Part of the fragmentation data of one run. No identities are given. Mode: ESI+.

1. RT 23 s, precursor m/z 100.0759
(98.9876,9)  (100.0407,5)  (100.0737,100)  (100.1128,24)

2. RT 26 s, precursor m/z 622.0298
(137.0377,4)  (223.9583,4)  (252.9316,4)  (331.9532,7)  (349.9680,6)  (374.0545,4)
(393.9735,5)  (475.9913,5)  (477.0081,5)  (477.9865,5)  (507.4597,4)  (540.0050,11)
(558.0161,6)  (622.0273,100)

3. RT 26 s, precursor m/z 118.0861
(101.0290,10)  (118.0875,100)

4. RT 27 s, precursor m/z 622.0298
(119.0523,6)  (125.9922,6)  (204.9739,5)  (331.9548,5)  (350.1036,4)  (351.9576,5)
(357.9793,5)  (393.9690,7)  (414.9623,6)  (455.9885,5)  (491.5294,5)  (499.3660,5)
(540.0057,16)  (622.0298,100)

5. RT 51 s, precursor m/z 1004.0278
(129.0525,18)  (428.9065,13)  (559.3123,10)  (686.2266,10)  (718.7905,10)  (817.3817,13)
(893.4836,11)  (943.9412,16)  (944.0021,100)  (944.9865,35)  (945.0651,10)  (945.9554,12)
(946.0090,15)  (991.4357,11)

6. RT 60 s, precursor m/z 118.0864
(101.0592,18)  (118.0859,100)

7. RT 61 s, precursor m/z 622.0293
(115.0350,7)  (208.9679,7)  (246.8962,7)  (285.9549,7)  (289.9438,6)  (290.9467,6)
(309.9491,10)  (329.9528,7)  (393.9680,6)  (410.9725,6)  (455.9839,5)  (477.9886,6)
(558.0212,5)  (622.0289,100)

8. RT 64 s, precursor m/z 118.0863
(100.0733,9)  (118.0868,100)

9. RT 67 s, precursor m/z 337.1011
(81.0338,13)  (114.0650,9)  (130.9810,11)  (164.9996,10)  (174.0332,10)  (180.9890,10)
(231.0569,14)  (239.0432,10)  (257.0170,12)  (292.0284,10)  (295.0480,11)  (302.8659,9)
(335.1754,17)  (337.1023,100)

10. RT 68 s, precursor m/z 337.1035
(82.0409,68)  (116.0687,77)  (176.0039,61)  (215.0423,61)  (216.9108,55)  (244.9490,100)
(262.0619,86)  (262.9348,75)  (278.9859,64)  (296.0847,66)  (311.1898,59)  (317.1982,71)
(329.2106,73)  (335.1662,98)

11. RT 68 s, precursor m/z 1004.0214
(457.2830,10)  (497.5433,13)  (590.8153,9)  (677.9672,8)  (708.4167,12)  (773.7151,12)
(824.8643,8)  (849.9476,8)  (859.2516,11)  (887.9077,10)  (941.9301,8)  (943.9808,100)
(944.9858,23)  (945.9974,18)

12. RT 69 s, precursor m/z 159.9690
(84.9582,19)  (90.9507,10)  (97.9758,9)  (107.9599,12)  (113.9682,18)  (114.1288,9)
(115.9877,12)  (118.0860,9)  (131.9739,14)  (141.9576,14)  (151.0425,9)  (154.0280,12)
(154.9873,12)  (159.9687,100)

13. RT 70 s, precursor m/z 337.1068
(83.0216,12)  (137.0288,12)  (158.9789,13)  (218.9971,14)  (219.0819,10)  (231.0548,18)
(239.0243,14)  (258.0026,16)  (271.0791,14)  (318.3034,11)  (319.2044,14)  (333.1829,12)
(335.0903,11)  (337.1026,100)

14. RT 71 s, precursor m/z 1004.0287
(134.9903,8)  (358.0035,8)  (446.3839,10)  (544.7969,12)  (567.9553,10)  (799.9059,9)
(902.5344,8)  (918.1434,8)  (941.9973,8)  (943.9913,100)  (945.0007,39)  (946.0146,15)
(950.8145,10)  (988.9742,9)

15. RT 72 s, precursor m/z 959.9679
(139.0490,8)  (227.1261,7)  (321.9182,7)  (426.4718,8)  (650.8445,7)  (694.3519,7)
(712.9385,7)  (757.1481,10)  (789.9973,7)  (836.3813,8)  (922.0266,21)  (923.0104,15)
(957.9933,13)  (959.9566,100)

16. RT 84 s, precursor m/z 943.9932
(279.3091,15)  (281.9836,7)  (505.0695,7)  (526.5152,10)  (543.9178,10)  (570.3739,7)
(616.7502,7)  (631.2089,8)  (653.8716,7)  (701.3381,12)  (762.5087,7)  (820.4066,9)
(848.5040,9)  (943.9968,100)

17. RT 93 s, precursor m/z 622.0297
(226.0637,7)  (243.9484,6)  (273.0647,7)  (291.9421,9)  (331.9526,8)  (354.1225,8)
(367.1182,9)  (472.0288,10)  (475.9926,11)  (494.3521,7)  (513.0665,11)  (551.8992,8)
(619.2273,10)  (622.0295,100)

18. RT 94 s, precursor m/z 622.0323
(121.0279,5)  (204.9826,4)  (216.1382,5)  (337.1849,4)  (348.0740,4)  (413.9727,5)
(435.1157,5)  (540.0121,12)  (603.2264,4)  (607.6658,5)  (611.7053,7)  (614.4845,5)
(620.2543,4)  (622.0274,100)

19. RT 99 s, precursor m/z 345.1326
(86.0960,15)  (101.0745,13)  (115.0852,15)  (116.0729,14)  (171.0391,13)  (217.0803,16)
(223.0585,11)  (232.1071,13)  (242.1022,16)  (302.1314,28)  (327.1292,11)  (331.1601,13)
(343.1931,23)  (345.1295,100)

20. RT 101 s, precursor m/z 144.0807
(98.0956,8)  (116.9454,6)  (122.0204,15)  (141.0193,7)  (144.0788,100)

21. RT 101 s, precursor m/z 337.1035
(138.0965,15)  (143.1176,22)  (178.0869,13)  (189.0329,12)  (189.0729,12)  (206.1166,100)
(239.0240,18)  (269.1224,13)  (276.1322,13)  (318.1272,15)  (319.2012,26)  (319.2739,20)
(335.1900,14)  (337.1034,67)

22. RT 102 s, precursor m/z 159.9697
(85.0259,13)  (98.0638,11)  (113.9685,40)  (115.9537,11)  (128.0631,10)  (128.9410,12)
(138.9940,14)  (141.9528,12)  (144.0415,17)  (144.0808,100)  (145.0866,13)  (150.9543,7)
(159.9686,28)

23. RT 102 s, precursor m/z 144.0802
(84.9581,10)  (85.0653,13)  (86.0941,15)  (115.0604,8)  (117.0678,30)  (122.0213,50)
(133.0067,13)  (144.0806,100)

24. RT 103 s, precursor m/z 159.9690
(75.0263,5)  (97.9695,15)  (120.0268,6)  (133.9782,7)  (137.0770,10)  (141.9565,9)
(143.0737,8)  (144.0820,100)  (144.9915,4)  (145.0865,7)  (146.0316,5)  (148.9639,13)

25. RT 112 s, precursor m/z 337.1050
(132.9902,13)  (153.0647,11)  (162.0622,11)  (206.1167,22)  (210.9014,10)  (219.1485,11)
(234.1181,12)  (247.1490,11)  (251.9131,12)  (280.1134,12)  (282.0266,32)  (300.0539,11)
(335.0647,13)  (337.1043,100)

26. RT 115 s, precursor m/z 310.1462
(100.0216,77)  (129.0076,70)  (129.1054,68)  (142.9392,55)  (146.0287,83)  (177.0701,60)
(187.0692,55)  (197.0416,89)  (199.1045,64)  (254.0980,74)  (260.0260,57)  (272.0796,70)
(275.0581,100)  (308.2600,57)

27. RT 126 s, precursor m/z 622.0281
(192.0667,5)  (244.9285,5)  (245.9386,9)  (266.1158,5)  (287.9504,12)  (289.9412,5)
(316.1971,5)  (333.1562,5)  (413.9896,6)  (491.0158,5)  (540.0169,8)  (567.7043,6)
(619.8057,5)  (622.0280,100)

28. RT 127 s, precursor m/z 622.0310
(125.9882,9)  (165.0552,7)  (243.9359,7)  (263.1407,6)  (311.9424,7)  (324.1529,6)
(449.0985,7)  (455.9787,9)  (475.9951,8)  (540.0078,19)  (577.7631,6)  (600.7158,6)
(620.3247,6)  (622.0282,100)

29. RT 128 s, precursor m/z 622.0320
(192.0668,5)  (223.9737,6)  (245.9339,5)  (265.9418,9)  (273.1624,6)  (285.9490,6)
(334.9364,6)  (344.1108,9)  (393.9713,8)  (423.7464,5)  (455.9762,6)  (522.5657,6)
(620.2895,7)  (622.0280,100)

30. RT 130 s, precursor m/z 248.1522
(84.0835,8)  (120.0543,12)  (148.1148,6)  (155.1188,22)  (210.0691,7)  (213.1779,7)
(225.0905,87)  (226.0497,11)  (226.0956,14)  (227.1437,12)  (229.1972,41)  (239.1045,6)
(240.1392,11)  (248.1499,100)

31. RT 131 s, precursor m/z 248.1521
(105.8945,4)  (120.0591,4)  (129.1402,6)  (154.0784,5)  (190.0905,4)  (210.0674,5)
(213.1782,6)  (225.0906,32)  (226.0987,11)  (227.1486,8)  (229.2059,37)  (234.0030,4)
(240.1506,4)  (248.1531,100)

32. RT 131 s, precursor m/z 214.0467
(84.9610,6)  (111.0808,6)  (127.0395,6)  (133.0323,12)  (143.9972,23)  (158.9771,10)
(162.0036,5)  (186.0878,7)  (190.9667,5)  (191.9254,5)  (197.0658,8)  (214.0493,100)

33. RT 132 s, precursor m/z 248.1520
(109.0628,10)  (131.0490,11)  (144.0778,12)  (148.0503,9)  (155.1204,17)  (175.0364,19)
(200.0655,10)  (218.0942,17)  (225.0905,35)  (226.0591,9)  (226.0957,16)  (229.2102,19)
(240.1373,12)  (248.1506,100)

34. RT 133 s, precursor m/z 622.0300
(171.0771,8)  (287.9427,7)  (351.9619,8)  (393.1563,7)  (527.8425,10)  (540.0087,12)
(558.0183,11)  (568.2190,8)  (578.0120,9)  (613.9253,12)  (620.0123,7)  (620.1699,8)
(620.3129,8)  (622.0269,100)

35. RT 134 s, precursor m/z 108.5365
(86.0111,46)  (87.0004,100)  (94.0242,59)  (96.0102,54)

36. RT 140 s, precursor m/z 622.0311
(245.9395,5)  (257.0865,4)  (308.9059,4)  (340.0942,5)  (351.9629,5)  (355.3440,4)
(426.1750,5)  (467.9937,4)  (496.2474,5)  (528.5670,5)  (540.0060,7)  (567.2192,5)
(573.1656,4)  (622.0256,100)

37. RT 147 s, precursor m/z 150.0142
(105.0315,11)  (132.0994,7)  (150.0133,100)

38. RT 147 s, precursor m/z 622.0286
(125.9934,8)  (204.9709,9)  (226.1574,8)  (290.9261,6)  (315.0089,7)  (337.0742,7)
(371.1718,7)  (393.9750,8)  (415.9660,10)  (455.9947,8)  (503.7481,6)  (529.0073,7)
(605.2989,6)  (622.0284,100)

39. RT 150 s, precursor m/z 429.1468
(126.0547,14)  (142.0866,14)  (229.0332,15)  (238.0745,15)  (246.1825,13)  (261.1268,22)
(263.1211,13)  (280.1549,12)  (331.1657,100)  (332.1771,34)  (343.1115,15)  (383.0954,12)
(423.1785,16)  (429.1516,88)

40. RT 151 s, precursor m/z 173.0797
(84.9594,5)  (94.0204,10)  (122.0203,10)  (126.0884,16)  (126.9699,7)  (126.9959,7)
(131.9295,10)  (141.0509,10)  (144.0008,13)  (146.0339,9)  (150.0134,15)  (163.0185,15)
(167.0287,12)  (173.0788,100)

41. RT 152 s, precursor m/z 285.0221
(83.0871,13)  (108.0465,39)  (131.0857,17)  (148.9935,12)  (150.0545,16)  (156.0137,100)
(157.0160,42)  (174.0871,17)  (179.0467,13)  (227.0860,12)  (252.0838,13)  (252.9226,14)
(264.8898,16)  (285.0181,68)

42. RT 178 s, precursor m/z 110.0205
(78.0017,20)  (86.0078,59)  (87.0028,75)  (96.0101,100)  (98.9872,14)  (99.0140,96)
(100.0188,29)  (105.0071,31)

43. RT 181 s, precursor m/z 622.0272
(263.9530,6)  (295.1608,7)  (297.2499,7)  (323.1261,6)  (324.0019,6)  (455.1403,6)
(477.9909,12)  (488.2467,6)  (520.7669,7)  (524.5482,7)  (540.0029,15)  (555.1942,9)
(558.0070,8)  (622.0293,100)

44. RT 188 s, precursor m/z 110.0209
(77.9993,39)  (87.0045,74)  (87.0435,29)  (96.0100,74)  (105.0132,100)

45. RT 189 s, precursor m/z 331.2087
(133.0568,11)  (149.0565,17)  (163.1545,9)  (173.9970,10)  (219.0191,9)  (236.0287,8)
(242.1069,8)  (254.9392,8)  (257.0806,11)  (283.0885,10)  (298.1126,8)  (328.0753,8)
(329.1971,30)  (331.2118,100)

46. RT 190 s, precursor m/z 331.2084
(129.0665,8)  (154.0486,9)  (163.0293,16)  (195.1221,9)  (220.0945,8)  (228.9590,10)
(241.2044,17)  (247.0993,9)  (269.1470,8)  (291.1404,10)  (311.1064,8)  (329.2042,8)
(329.2938,15)  (331.2091,100)

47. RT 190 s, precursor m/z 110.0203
(87.0040,64)  (96.0092,100)  (98.0097,8)  (99.0192,21)  (105.0158,13)

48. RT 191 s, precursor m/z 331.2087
(109.1034,13)  (113.0572,6)  (133.0620,10)  (145.0541,6)  (175.0773,6)  (209.0821,8)
(259.1510,6)  (280.0184,7)  (301.1511,6)  (307.6671,6)  (311.1289,6)  (315.2035,7)
(329.2029,9)  (331.2109,100)

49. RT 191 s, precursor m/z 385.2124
(121.0627,17)  (149.0591,21)  (175.1203,10)  (182.1084,8)  (198.0137,8)  (220.1339,60)
(221.1373,13)  (237.1584,47)  (238.1613,18)  (321.1247,9)  (341.1029,9)  (383.2089,10)
(383.3102,10)  (385.2087,100)

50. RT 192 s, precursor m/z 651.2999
(166.0855,13)  (279.1104,17)  (309.1231,18)  (337.1203,29)  (338.1149,13)  (339.1375,26)
(371.1595,11)  (478.1950,26)  (479.2052,13)  (510.2232,27)  (619.2775,39)  (620.2709,14)
(648.2308,14)  (651.3033,100)

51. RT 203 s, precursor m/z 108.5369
(86.9859,17)  (87.0041,79)  (96.0126,100)  (99.0146,24)

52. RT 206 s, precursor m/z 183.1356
(81.0769,13)  (85.0627,9)  (97.9690,9)  (107.0882,8)  (113.9646,17)  (138.9317,8)
(141.9592,24)  (149.9739,10)  (159.9690,100)  (165.0506,9)  (167.0216,13)  (177.9825,8)
(178.9885,9)  (183.1343,83)

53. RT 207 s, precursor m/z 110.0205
(87.0022,56)  (95.0136,39)  (96.0116,100)  (99.0127,16)  (99.9487,63)  (105.0153,36)
(106.0169,34)  (110.0182,43)

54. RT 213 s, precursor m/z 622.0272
(149.0217,6)  (190.0474,9)  (288.1384,8)  (339.1320,10)  (436.2180,14)  (437.2351,10)
(452.2129,9)  (455.9893,7)  (479.2018,7)  (482.6634,8)  (540.0082,16)  (577.3025,15)
(603.2819,33)  (622.0287,100)

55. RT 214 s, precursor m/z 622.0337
(140.0723,10)  (239.1180,10)  (274.9293,8)  (279.1140,10)  (311.1391,28)  (312.1444,10)
(337.1235,10)  (339.1394,16)  (436.2334,10)  (452.2072,10)  (540.0341,11)  (577.3119,16)
(603.2794,25)  (622.0305,100)

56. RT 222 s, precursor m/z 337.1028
(124.0758,28)  (124.9992,11)  (158.0931,11)  (193.0246,10)  (251.1995,13)  (255.9767,12)
(272.1146,16)  (276.0553,13)  (281.0176,16)  (283.1045,16)  (304.9547,17)  (312.1188,11)
(325.1521,35)  (337.1049,100)

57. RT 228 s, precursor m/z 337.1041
(135.0384,12)  (171.0027,11)  (206.9791,14)  (226.0141,13)  (239.9150,12)  (265.1352,14)
(269.0002,13)  (279.1647,15)  (307.0173,16)  (308.2163,12)  (313.8878,11)  (326.1626,28)
(335.0175,14)  (337.1061,100)

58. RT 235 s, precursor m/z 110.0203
(84.0158,30)  (87.0051,100)  (93.0207,20)  (96.0100,23)  (99.0102,23)  (110.0188,20)

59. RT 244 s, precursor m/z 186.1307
(85.1093,10)  (89.0423,6)  (130.0361,10)  (135.0298,6)  (135.0858,7)  (140.9865,14)
(143.9878,7)  (145.1049,11)  (152.9661,7)  (163.1171,100)  (167.0147,7)  (181.1272,20)
(181.9403,7)  (186.1324,29)

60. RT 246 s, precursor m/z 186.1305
(75.0293,12)  (77.0042,7)  (125.1098,8)  (127.0913,8)  (144.0032,9)  (144.9960,15)
(145.1006,15)  (155.0553,13)  (163.1149,43)  (164.0392,8)  (167.0700,8)  (181.1230,23)
(182.1266,10)  (186.1309,100)

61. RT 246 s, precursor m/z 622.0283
(189.0835,5)  (213.0915,6)  (247.9339,8)  (269.9337,8)  (287.9470,7)  (294.9351,5)
(329.9579,7)  (455.9968,6)  (477.9702,5)  (515.7173,5)  (528.9246,8)  (540.0042,6)
(620.3339,11)  (622.0294,100)

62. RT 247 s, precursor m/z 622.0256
(186.0734,7)  (265.1093,7)  (269.0140,7)  (329.9724,12)  (331.9516,10)  (349.9583,8)
(386.1843,8)  (461.0527,8)  (525.1712,9)  (555.6498,13)  (558.0667,8)  (605.0126,8)
(610.7044,8)  (622.0275,100)

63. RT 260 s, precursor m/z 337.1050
(143.0865,84)  (171.0603,74)  (182.1152,81)  (212.9395,81)  (244.9213,77)  (256.0574,81)
(264.1033,77)  (271.1831,94)  (278.1481,84)  (287.1335,100)  (301.1420,81)  (306.1470,90)
(328.7305,94)  (335.2546,94)

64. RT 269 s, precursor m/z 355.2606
(131.0676,86)  (149.1310,82)  (165.9881,59)  (172.9499,65)  (181.1273,59)  (214.9891,49)
(232.8358,51)  (279.0222,57)  (288.1347,75)  (313.2103,84)  (319.2331,51)  (321.1287,67)
(337.2094,53)  (353.2271,100)

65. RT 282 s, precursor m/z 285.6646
(157.0247,11)  (171.0872,11)  (173.1358,9)  (187.1069,10)  (193.1082,9)  (206.1166,14)
(215.1190,34)  (217.1166,12)  (224.1240,100)  (233.1275,33)  (242.1382,42)  (251.1398,81)
(260.1460,78)  (272.1531,49)

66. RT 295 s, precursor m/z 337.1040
(122.1033,8)  (161.1313,9)  (167.0196,9)  (214.0688,18)  (215.1192,10)  (260.0152,9)
(265.0942,8)  (266.1526,8)  (274.1673,12)  (287.1506,11)  (311.1541,8)  (312.0349,11)
(314.1954,10)  (337.1006,100)

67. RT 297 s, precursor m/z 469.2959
(355.2639,16)  (411.2184,11)  (429.2306,22)  (431.2765,22)  (437.2749,42)  (437.7748,11)
(446.2798,100)  (446.7812,47)  (447.2397,68)  (447.2810,14)  (448.2431,19)  (448.7822,12)
(457.7887,13)  (465.2507,18)

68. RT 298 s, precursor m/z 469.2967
(159.1115,12)  (355.2640,17)  (429.2311,25)  (431.2769,30)  (437.2748,30)  (437.7759,16)
(446.2810,100)  (446.7825,63)  (447.2382,65)  (447.2834,12)  (448.2468,16)  (448.7771,16)
(457.7822,17)  (465.2515,21)

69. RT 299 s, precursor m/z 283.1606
(173.1365,19)  (198.0988,16)  (200.0994,15)  (203.1049,15)  (206.1159,34)  (224.1243,100)
(233.1304,31)  (242.1351,35)  (254.1436,22)  (261.2431,21)  (263.1485,38)  (272.1518,27)
(274.1487,21)  (283.1598,17)

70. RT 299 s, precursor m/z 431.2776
(125.0182,9)  (133.1003,10)  (160.0733,10)  (167.0914,10)  (197.1417,11)  (355.2310,14)
(355.2636,25)  (358.1054,9)  (373.2697,25)  (374.2771,13)  (391.2819,19)  (413.3096,9)
(429.3134,30)  (431.2745,100)

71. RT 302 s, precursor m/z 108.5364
(87.0055,27)  (95.0116,10)  (96.0097,18)  (97.5150,8)  (97.7351,6)  (98.5123,100)
(98.7521,3)

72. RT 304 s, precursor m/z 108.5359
(77.9983,48)  (87.0064,61)  (96.0103,100)  (98.9742,34)

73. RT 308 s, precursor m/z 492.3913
(339.2835,8)  (377.0058,7)  (394.3176,17)  (438.3570,23)  (438.8608,16)  (447.3591,8)
(465.3900,21)  (465.8771,19)  (474.3750,23)  (474.8790,20)  (483.3883,59)  (483.9003,21)
(484.3945,12)  (492.3951,100)

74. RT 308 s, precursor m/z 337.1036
(124.0741,12)  (166.0216,17)  (192.0945,12)  (217.9798,11)  (221.0411,11)  (262.0335,15)
(269.1064,22)  (277.0538,12)  (278.1356,15)  (289.1357,14)  (290.1666,13)  (317.1920,14)
(335.2188,32)  (337.1026,100)

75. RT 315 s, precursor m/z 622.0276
(149.0185,9)  (240.9960,8)  (254.9273,10)  (273.1959,9)  (299.1554,10)  (311.1447,8)
(381.7664,12)  (393.9767,8)  (395.3748,8)  (417.2731,7)  (477.8465,8)  (600.2959,11)
(615.1180,9)  (622.0279,100)

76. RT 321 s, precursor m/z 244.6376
(81.0698,18)  (97.1080,10)  (133.1046,12)  (166.9993,11)  (171.0760,11)  (172.9293,11)
(179.0890,15)  (191.1101,11)  (224.1256,67)  (226.1549,14)  (233.1326,66)  (233.1809,12)
(234.1326,11)  (242.1335,100)

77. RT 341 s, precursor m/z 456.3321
(113.0958,5)  (121.1025,6)  (122.1047,7)  (160.1305,5)  (161.1308,6)  (173.1320,9)
(211.1348,6)  (357.2837,7)  (361.2352,7)  (362.2527,5)  (409.3580,6)  (429.0135,6)
(454.2661,6)  (456.3319,100)

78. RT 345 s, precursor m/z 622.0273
(166.1969,11)  (245.9375,15)  (246.9186,18)  (267.9402,15)  (393.9579,11)  (428.7755,18)
(456.0004,13)  (481.9111,13)  (539.9999,31)  (541.0189,13)  (555.1161,12)  (558.0274,18)
(598.3742,12)  (622.0305,100)

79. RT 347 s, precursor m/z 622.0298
(216.1094,7)  (230.9695,7)  (329.9651,12)  (385.1364,7)  (409.2224,11)  (426.9915,7)
(457.9733,7)  (477.9863,10)  (536.1293,8)  (540.0079,13)  (548.9197,7)  (578.3483,8)
(596.9693,9)  (622.0251,100)

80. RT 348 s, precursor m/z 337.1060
(121.9891,20)  (148.9032,19)  (156.9923,26)  (177.1628,24)  (180.1373,21)  (196.9993,20)
(203.8305,26)  (233.1426,24)  (282.8449,26)  (297.1672,29)  (307.1959,29)  (315.1848,22)
(335.1406,21)  (337.1023,100)

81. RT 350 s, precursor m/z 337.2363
(116.0015,9)  (133.0608,10)  (142.9507,8)  (165.0929,9)  (177.1653,8)  (193.0571,11)
(211.1506,10)  (243.8369,8)  (248.1552,8)  (266.9669,9)  (316.1596,10)  (316.2126,9)
(319.6585,9)  (337.2333,100)

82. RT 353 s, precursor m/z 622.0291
(164.9554,5)  (245.9369,6)  (246.9843,6)  (401.6753,5)  (414.9586,6)  (415.2835,6)
(481.2965,6)  (515.9894,6)  (540.0071,12)  (542.5144,6)  (575.2926,13)  (581.2430,8)
(593.3033,6)  (622.0272,100)

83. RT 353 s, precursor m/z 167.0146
(84.9186,9)  (84.9599,84)  (97.9922,8)  (98.9734,5)  (102.9694,27)  (111.0546,9)
(125.9812,21)  (131.0028,10)  (143.9985,100)  (148.9932,5)  (151.9377,13)  (152.0793,11)
(153.1209,10)  (162.0073,35)

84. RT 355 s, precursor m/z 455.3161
(145.0978,27)  (185.1313,27)  (201.1612,30)  (350.0282,23)  (410.8434,22)  (413.2614,100)
(414.2673,37)  (415.2842,21)  (419.3002,24)  (437.2975,32)  (438.3024,36)  (438.3606,21)
(439.3305,22)  (455.3123,99)

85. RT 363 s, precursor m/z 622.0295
(245.9338,10)  (269.9384,10)  (285.9603,8)  (315.2489,8)  (413.9820,10)  (455.9908,11)
(520.3116,9)  (540.0047,13)  (558.0212,8)  (563.1020,9)  (583.2809,9)  (619.3947,14)
(620.4080,9)  (622.0245,100)

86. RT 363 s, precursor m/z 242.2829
(119.0845,78)  (120.0108,58)  (123.0431,56)  (133.0548,44)  (145.0481,69)  (170.9928,78)
(182.9528,67)  (205.0349,92)  (205.1597,56)  (210.1238,86)  (218.9707,81)  (221.1241,100)
(223.0852,100)  (232.1196,94)

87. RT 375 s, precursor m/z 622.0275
(119.0587,5)  (120.0824,5)  (215.0767,6)  (231.0512,6)  (278.9543,5)  (316.9452,7)
(413.9719,8)  (416.1369,6)  (539.9572,9)  (579.7037,6)  (582.0593,6)  (603.1785,8)
(620.3167,17)  (622.0318,100)

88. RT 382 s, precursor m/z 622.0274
(151.0100,7)  (199.1482,13)  (232.9291,8)  (245.9375,9)  (289.9406,14)  (292.9275,10)
(331.9557,8)  (455.9921,7)  (474.0165,6)  (477.9949,7)  (516.3439,7)  (521.4893,6)
(571.5526,6)  (622.0312,100)

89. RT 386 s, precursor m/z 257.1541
(95.0846,8)  (144.0657,10)  (149.1342,7)  (170.0755,9)  (177.0854,10)  (184.0924,9)
(198.1090,11)  (213.0437,7)  (216.1275,14)  (225.1324,86)  (234.1383,100)  (243.1483,17)
(246.1492,45)  (255.1487,7)

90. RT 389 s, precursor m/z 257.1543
(149.1329,12)  (156.0633,10)  (165.0865,15)  (177.0883,24)  (184.0961,16)  (215.0954,11)
(225.1325,42)  (233.1326,58)  (234.1377,100)  (239.0977,14)  (242.1362,11)  (245.1422,23)
(246.1497,73)  (255.1371,11)

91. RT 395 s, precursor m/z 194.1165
(84.9589,9)  (100.9894,11)  (135.0457,18)  (137.0438,13)  (149.0085,12)  (156.9714,5)
(167.0530,13)  (184.9927,16)  (189.0268,8)  (194.1160,100)

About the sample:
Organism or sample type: Mus musculus
Mass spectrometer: maXis
This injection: material: cecum
Study: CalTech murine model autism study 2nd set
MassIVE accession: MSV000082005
